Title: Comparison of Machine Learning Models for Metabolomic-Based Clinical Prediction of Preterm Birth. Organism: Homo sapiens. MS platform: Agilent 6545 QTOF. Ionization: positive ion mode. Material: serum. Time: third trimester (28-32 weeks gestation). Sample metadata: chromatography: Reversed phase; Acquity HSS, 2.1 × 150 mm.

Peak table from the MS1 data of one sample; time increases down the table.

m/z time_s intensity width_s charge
285.166 380 8.7e2 5 -
242.174 380 7.1e2 3 -
215.127 380 6.0e2 4 -
223.094 380 1.0e3 4 -
565.317 380 8.1e2 10 -
302.031 380 6.4e2 3 -
105.032 380 6.1e2 4 -
499.249 380 2.3e3 4 1
341.156 380 1.4e3 4 -
149.060 380 1.2e3 4 -
133.064 380 5.9e2 4 -
261.109 381 4.5e3 4 1
353.203 381 1.7e3 8 2
114.520 381 6.3e2 7 -
247.093 381 1.0e3 4 -
363.215 381 2.3e3 3 1
326.981 381 9.6e2 4 -
323.145 382 8.0e2 13 -
683.416 382 1.6e3 8 1
209.114 383 2.1e3 7 1
279.156 383 1.0e3 12 -
222.146 384 3.0e3 9 1
252.156 384 1.7e3 4 -
235.093 384 2.7e3 4 1
130.065 384 1.4e3 4 -
113.559 384 7.5e2 3 -
609.343 384 7.0e2 8 -
299.145 384 6.8e2 6 -
197.115 384 1.1e3 4 -
190.086 385 1.7e3 4 -
281.135 385 9.4e2 14 -
239.124 385 9.0e2 5 -
727.443 385 7.4e2 9 -
653.369 385 6.0e2 8 -
375.216 386 1.9e3 9 2
285.129 386 1.0e3 4 -
389.249 386 1.5e3 7 1
144.138 386 1.1e3 4 -
252.122 386 1.6e3 4 -
397.731 386 8.0e2 8 -
